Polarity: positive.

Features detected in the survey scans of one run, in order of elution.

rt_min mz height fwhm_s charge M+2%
4.91 186.955 3.8e1 6 - -
4.91 851.246 1.6e1 4 - -
4.92 463.122 2.9e1 4 - -
4.92 114.972 1.2e1 6 - -
4.94 111.982 1.8e1 11 - -
4.94 852.244 1.7e1 3 - -
4.96 141.957 4.9e1 8 - -
4.96 567.164 4.8e1 3 - -
4.96 182.190 5.2e1 4 - -
4.96 355.113 3.4e1 4 - -
4.97 114.968 1.5e1 9 - -
4.98 111.986 2.3e1 4 - -
4.98 110.018 1.8e1 5 - -
4.99 111.016 4.3e1 6 - -
5.00 594.270 5.3e1 3 - -
5.01 510.226 4.1e1 4 - -
5.02 438.108 4.3e1 4 - -
5.03 595.155 3.2e1 6 - -
5.04 738.108 3.7e1 4 - -
5.04 331.079 3.5e1 3 - -
5.05 113.964 6.7e1 49 - -
5.05 540.242 1.2e1 4 - -
5.06 111.982 2.0e1 7 - -
5.06 341.132 1.6e1 3 - -
5.07 115.966 2.1e1 16 - -
5.07 589.184 2.1e1 3 - -
5.07 611.165 1.6e1 4 - -
5.08 596.273 1.4e1 5 - -
5.08 145.926 1.4e1 6 - -
5.09 509.129 6.8e1 3 - -
5.12 141.960 4.7e1 21 - -
5.12 411.982 2.2e1 3 - -
5.13 595.167 3.3e1 3 - -
5.13 112.015 2.4e1 12 - -
5.13 552.252 1.8e1 5 - -
5.14 594.263 6.1e1 13 - -
5.14 787.203 4.8e1 4 1 -
5.15 787.216 3.4e1 5 - -
5.17 141.957 4.4e1 5 - -
5.17 100.505 1.6e1 5 - -
5.18 186.954 4.3e1 4 - -
5.18 588.315 2.6e1 3 - -
5.18 793.183 1.8e1 4 - -
5.18 100.508 1.4e1 12 - -
5.18 799.167 1.3e1 4 - -
5.19 145.931 1.4e1 8 - -
5.20 655.187 1.9e1 3 - -
5.20 112.963 1.6e1 4 - -
5.23 354.094 7.2e1 8 - -
5.23 351.077 2.0e1 5 - -
5.23 114.967 1.3e1 5 - -
5.23 105.034 3.4e1 4 - -
5.23 123.043 2.4e1 3 - -
5.23 171.993 1.3e1 4 - -
5.23 743.238 1.2e1 4 - -
5.24 801.220 2.2e1 3 - -
5.25 263.973 4.7e1 4 - -
5.25 110.018 1.7e1 4 - -
5.26 550.231 1.9e1 6 - -
5.28 158.007 1.2e1 2 - -
5.29 1532.303 2.8e1 3 - -
5.29 772.233 1.6e1 3 - -
5.29 115.966 1.4e1 4 - -
5.29 525.123 4.8e1 6 - -
5.29 509.124 2.1e1 5 - -
5.30 522.246 5.2e1 6 - -
5.30 829.179 4.3e1 4 - -
5.30 1007.230 3.9e1 3 - -
5.30 633.075 3.3e1 5 1 -
5.30 330.076 2.3e1 4 - -
5.30 332.077 2.0e1 4 - -
5.30 636.032 1.3e1 4 - -
5.31 515.119 2.4e1 4 - -
5.31 143.959 1.4e1 6 - -
5.32 633.088 2.9e1 6 - -
5.33 112.015 2.1e1 5 - -
5.33 508.121 1.6e1 5 - -
5.34 111.985 2.1e1 7 - -
5.35 133.101 3.8e1 3 - -
5.35 393.185 3.8e1 4 - -
5.35 145.933 1.9e1 13 - -
5.35 402.241 1.7e1 3 - -
5.36 195.134 4.1e1 4 - -
5.40 835.266 1.3e1 4 - -
5.40 113.964 7.3e1 35 - -
5.40 186.959 5.7e1 6 - -
5.40 111.981 2.2e1 7 - -
5.40 114.967 1.7e1 4 - -
5.42 128.952 7.1e1 38 - -
5.43 112.015 2.9e1 12 - -
5.44 117.947 1.3e1 4 - -
5.45 154.990 1.6e1 4 - -
5.45 159.960 1.6e1 4 - -
5.47 171.989 1.4e1 9 - -
5.49 110.017 2.0e1 24 - -
5.49 509.124 1.5e1 4 - -
5.50 114.969 1.2e1 7 - -
5.51 117.936 1.2e1 4 - -
5.52 100.508 1.4e1 15 - -
5.52 169.985 1.3e1 6 - -
5.53 771.199 2.9e1 2 - -
5.53 671.199 2.8e1 3 - -
5.54 158.003 1.7e1 6 - -
5.56 112.952 1.2e1 6 - -
5.56 186.956 4.9e1 14 - -
5.56 149.957 1.4e1 6 - -
5.58 595.297 3.1e1 4 - -
5.58 667.214 1.3e1 3 - -
5.58 114.972 1.3e1 3 - -
5.62 493.135 4.4e1 4 - -
5.62 115.966 1.9e1 9 - -
5.64 599.301 4.2e1 4 - -
5.64 156.966 1.4e1 4 - -
5.65 660.195 7.3e1 5 - -
5.66 551.139 1.7e1 3 - -
5.66 117.938 1.2e1 4 - -
5.69 567.167 5.8e1 4 - -
5.69 141.959 4.9e1 19 - -
5.69 493.124 2.9e1 4 - -
5.69 158.006 1.1e1 5 - -
5.71 112.956 1.7e1 2 - -
5.72 111.982 2.3e1 5 - -
5.72 741.194 2.0e1 4 - -
5.72 139.990 1.2e1 4 - -
5.75 112.013 2.3e1 4 - -
5.75 772.205 2.2e1 5 - -
5.75 159.963 1.5e1 8 - -
5.76 213.149 5.3e1 2 - -
5.77 111.986 2.7e1 12 - -
5.77 171.993 1.3e1 4 - -
5.78 413.041 2.7e1 4 - -
5.78 115.968 1.8e1 3 - -
5.78 331.084 4.6e1 4 - -
5.78 330.072 2.1e1 3 - -
5.78 110.013 1.4e1 2 - -
5.78 613.297 1.4e1 5 - -
5.80 186.959 5.2e1 5 - -
5.80 580.120 2.3e1 5 - -
5.80 145.933 1.7e1 11 - -
5.83 169.972 2.4e1 4 - -
5.83 112.958 1.9e1 6 - -
5.84 141.961 5.8e1 8 - -
5.85 210.016 1.4e1 3 - -
5.86 227.027 2.9e1 3 - -
5.87 165.025 1.4e1 4 - -
5.89 156.968 1.4e1 7 - -
5.89 329.983 4.5e1 3 - -
5.89 114.972 1.4e1 5 - -
5.90 139.039 4.9e1 4 - -
5.90 121.030 2.1e1 5 - -
5.90 158.005 1.4e1 6 - -
5.91 237.954 6.1e1 4 - -
5.91 831.228 2.1e1 3 - -
5.91 112.959 1.8e1 4 - -
5.95 128.952 6.7e1 24 - -
5.95 139.989 1.2e1 3 - -
5.96 687.181 2.9e1 4 - -
5.96 115.967 2.3e1 8 - -
5.96 117.938 1.4e1 4 - -
5.97 100.505 1.3e1 7 - -
6.00 211.134 2.5e1 3 - -
6.00 145.930 1.8e1 10 - -
6.00 1048.347 1.4e1 5 - -
6.02 128.949 5.6e1 5 - -
6.02 112.016 3.2e1 26 - -
6.03 169.982 1.6e1 5 - -
6.04 114.968 1.5e1 15 - -
6.05 186.956 5.5e1 4 - -
6.05 115.964 1.8e1 4 - -
6.05 700.181 3.4e1 4 - -
6.05 775.209 2.4e1 6 - -
6.05 143.958 1.7e1 5 - -
6.06 111.983 2.8e1 16 - -
6.07 659.199 5.2e1 6 - -
6.10 159.965 1.7e1 4 - -
6.11 158.003 1.3e1 4 - -
6.12 689.204 6.4e1 7 - -
6.14 171.988 2.0e1 4 - -
6.15 110.019 2.5e1 14 - -
6.16 112.019 2.1e1 5 - -
6.19 143.956 1.2e1 9 - -
6.20 111.985 3.7e1 11 - -
6.21 100.507 1.7e1 16 - -
6.22 145.929 2.1e1 5 - -
6.22 154.994 1.8e1 3 - -
6.22 158.003 1.3e1 3 - -
6.23 141.959 5.7e1 24 - -
6.23 169.973 1.7e1 6 - -
6.24 159.961 1.3e1 6 - -
6.25 115.073 1.3e1 3 - -
6.26 111.982 2.4e1 8 - -
6.26 145.928 2.0e1 6 - -
6.27 156.971 1.5e1 5 - -
6.28 169.981 2.1e1 5 - -
6.29 171.994 1.7e1 3 - -
6.31 430.132 7.3e1 5 1 -
6.31 179.142 4.3e1 4 - -
6.32 159.961 1.7e1 6 - -
6.33 112.015 3.1e1 7 - -
6.34 670.188 2.0e1 3 - -
